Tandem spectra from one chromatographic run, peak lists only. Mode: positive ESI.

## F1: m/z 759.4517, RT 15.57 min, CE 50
756.057 100

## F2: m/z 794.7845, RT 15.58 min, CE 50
135.129 91, 311.944 91, 398.000 91, 411.477 94
503.582 100

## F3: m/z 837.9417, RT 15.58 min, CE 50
110.071 100, 132.158 38, 164.858 38, 190.120 34
200.074 36, 430.839 37, 557.518 37

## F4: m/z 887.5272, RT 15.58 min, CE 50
110.071 100, 120.080 50, 166.045 26, 184.111 31
194.166 26, 526.973 30, 595.946 27, 823.032 31

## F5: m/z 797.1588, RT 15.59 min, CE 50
405.222 23, 417.220 20, 466.276 29, 467.187 43
494.273 21, 524.249 25, 527.800 26, 538.222 39
546.256 19, 553.310 43, 577.319 22, 620.331 19
621.354 23, 637.325 40, 654.358 100, 655.357 39
693.392 26, 698.358 21, 708.348 20, 726.393 25
749.444 25, 767.438 100, 768.445 66, 769.432 24
772.419 28

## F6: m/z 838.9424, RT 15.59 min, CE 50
110.071 100, 120.081 58, 129.103 39, 222.091 26

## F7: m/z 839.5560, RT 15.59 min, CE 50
110.071 100, 120.081 41, 129.102 44, 141.102 15

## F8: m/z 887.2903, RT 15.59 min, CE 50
110.071 100, 113.923 23, 120.082 28, 129.103 36
277.700 26, 423.209 25, 746.396 26

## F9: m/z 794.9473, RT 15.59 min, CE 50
852.546 65, 950.867 100, 4705.997 93

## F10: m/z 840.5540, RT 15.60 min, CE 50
428.249 37, 434.161 37, 467.190 43, 477.250 34
524.253 44, 569.313 42, 654.354 63, 727.391 39
749.435 62, 767.445 100, 820.480 47

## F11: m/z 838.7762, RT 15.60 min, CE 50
110.071 100, 120.080 64, 206.503 25, 513.075 31

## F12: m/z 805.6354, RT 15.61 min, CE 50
413.289 100, 440.833 92

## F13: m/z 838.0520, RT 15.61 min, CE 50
110.071 100, 151.835 51, 504.248 44, 786.756 48

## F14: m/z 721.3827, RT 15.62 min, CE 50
654.358 71, 719.718 100

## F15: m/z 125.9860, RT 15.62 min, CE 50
84.960 37, 91.111 32, 108.045 100

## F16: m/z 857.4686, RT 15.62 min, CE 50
913.288 78, 925.531 71, 2857.233 81, 4871.911 100

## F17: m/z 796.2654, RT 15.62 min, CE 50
417.033 77, 423.700 94, 428.955 80, 446.775 97
448.137 93, 476.022 89, 533.990 94, 552.218 84
566.825 90, 597.289 78, 660.346 100, 704.261 83
734.482 83, 753.920 75

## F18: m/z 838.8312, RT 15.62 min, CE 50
110.072 100, 120.081 32, 136.926 20, 291.899 27
534.608 25

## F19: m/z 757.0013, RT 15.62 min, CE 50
405.228 27, 497.224 28, 524.249 32, 654.362 100
656.357 33, 670.380 31

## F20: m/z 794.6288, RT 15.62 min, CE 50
410.327 92, 637.907 100

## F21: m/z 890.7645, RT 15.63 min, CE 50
400.161 24, 441.192 18, 445.211 18, 467.186 24
497.210 21, 524.249 24, 538.222 17, 553.311 46
554.298 20, 621.346 18, 654.356 85, 655.361 38
656.369 31, 693.377 21, 749.438 31, 767.444 100
768.448 35, 772.421 22, 772.929 27, 791.415 20
813.416 23, 820.480 35, 866.509 29, 877.463 18

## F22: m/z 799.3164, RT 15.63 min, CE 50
767.444 100

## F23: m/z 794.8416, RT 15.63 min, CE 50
103.085 51, 110.071 100, 139.049 53, 196.159 52
510.655 59, 681.924 59

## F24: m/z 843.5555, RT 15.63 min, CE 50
767.445 100, 790.403 47

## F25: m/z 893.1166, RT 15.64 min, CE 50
610.326 57, 654.357 100, 772.906 52

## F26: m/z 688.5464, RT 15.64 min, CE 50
84.081 60, 86.096 89, 110.071 100, 120.081 63
129.102 58

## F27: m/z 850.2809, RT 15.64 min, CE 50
537.040 86, 577.740 85, 731.733 100

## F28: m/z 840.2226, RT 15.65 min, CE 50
414.153 100

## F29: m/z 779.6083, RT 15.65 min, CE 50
402.160 88, 443.801 82, 527.322 99, 591.567 87
608.781 100, 631.130 81

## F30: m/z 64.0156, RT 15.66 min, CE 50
40.943 100, 41.056 74, 41.249 73, 41.397 87
42.332 85, 43.083 71, 44.452 72, 44.493 74
44.523 75, 45.919 80, 45.968 68, 46.651 77
46.951 64, 49.187 75, 49.200 74, 50.079 64
54.052 77, 54.726 72, 54.930 76, 55.271 83
57.630 71, 57.798 89, 60.627 83

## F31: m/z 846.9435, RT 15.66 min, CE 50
620.477 74, 784.786 98, 813.442 100

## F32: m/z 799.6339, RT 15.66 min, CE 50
482.428 74, 557.783 97, 602.056 83, 654.359 100
750.428 76, 767.447 94

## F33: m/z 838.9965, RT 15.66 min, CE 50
648.876 100

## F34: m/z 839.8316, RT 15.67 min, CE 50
93.045 24, 110.071 100, 120.081 43, 129.102 34

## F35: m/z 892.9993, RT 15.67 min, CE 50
654.362 100, 713.370 69, 767.448 84, 828.046 79
874.207 74

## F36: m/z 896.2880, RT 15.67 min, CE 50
496.803 49, 767.445 100, 844.144 65

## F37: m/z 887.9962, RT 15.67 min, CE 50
110.071 100, 120.081 33, 203.230 19, 311.873 21
449.422 19, 703.551 21

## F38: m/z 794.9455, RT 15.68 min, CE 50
110.071 100, 129.102 67, 158.865 51, 228.982 55
467.017 46

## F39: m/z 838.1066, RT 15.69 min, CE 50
94.132 42, 110.071 100, 172.148 37, 539.770 35
551.279 35

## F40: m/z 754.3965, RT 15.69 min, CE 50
143.480 97, 664.950 100

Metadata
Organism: Homo sapiens (uninfected)
Acquired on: Thermo Orbitrap Exploris 240
Sample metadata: time: 12 h; health: uninfected; treatment: vehicle (DMSO); material: red blood cells; chromatography: HILIC; Atlantis Premier BEH Z-HILIC (100 x 2.1mm, 1.7um)
Data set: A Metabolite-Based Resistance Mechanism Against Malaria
